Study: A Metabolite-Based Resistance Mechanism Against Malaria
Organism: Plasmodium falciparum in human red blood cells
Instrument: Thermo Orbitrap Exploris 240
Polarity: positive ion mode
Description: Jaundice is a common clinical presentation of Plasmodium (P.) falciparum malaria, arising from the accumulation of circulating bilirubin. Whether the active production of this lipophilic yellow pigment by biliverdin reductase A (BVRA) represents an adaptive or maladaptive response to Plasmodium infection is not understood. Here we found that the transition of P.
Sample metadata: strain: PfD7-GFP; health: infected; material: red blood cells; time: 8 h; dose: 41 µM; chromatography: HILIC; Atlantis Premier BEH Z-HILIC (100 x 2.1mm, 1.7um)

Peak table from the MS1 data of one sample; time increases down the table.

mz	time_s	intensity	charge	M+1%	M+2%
688.5029	835	5.5e4	-	-	-
805.6360	836	1.0e5	-	-	-
839.0543	836	9.2e4	-	-	-
756.5500	836	6.4e4	-	-	-
882.4646	836	5.9e4	-	-	-
798.4736	837	1.1e5	-	-	-
840.1090	837	7.4e4	-	-	-
798.9467	837	6.6e4	-	-	-
206.0549	838	1.8e5	-	-	-
891.9985	838	1.5e5	-	-	-
758.4010	838	8.4e4	-	-	-
688.5476	838	7.8e4	-	-	-
721.4788	838	7.2e4	-	-	-
894.0562	838	7.1e4	-	-	-
797.6834	838	6.2e4	-	-	-
335.1920	839	2.5e5	-	-	-
889.5871	839	1.2e5	-	-	-
798.1571	839	1.1e5	-	-	-
838.1642	839	7.8e4	-	-	-
850.5032	839	7.5e4	-	-	-
892.3521	839	7.1e4	-	-	-
897.8211	839	6.1e4	-	-	-
779.7908	839	5.9e4	-	-	-
798.1049	840	1.6e5	-	-	-
857.5692	840	1.1e5	-	-	-
887.9971	840	8.9e4	-	-	-
309.1651	840	6.7e4	-	-	-
756.3484	840	6.6e4	-	-	-
857.1676	841	8.0e4	2	102	-
802.3657	841	7.9e4	-	-	-
844.8341	841	7.3e4	-	-	-
324.0585	842	2.0e5	-	-	-
840.7218	842	1.3e5	-	-	-
889.6452	842	1.1e5	-	-	-
469.0488	842	1.1e5	-	-	-
346.0405	842	7.3e4	-	-	-
847.0545	842	7.3e4	-	-	-
899.0549	842	7.0e4	-	-	-
839.2752	842	5.5e4	-	-	-
892.4691	843	8.1e4	-	-	-
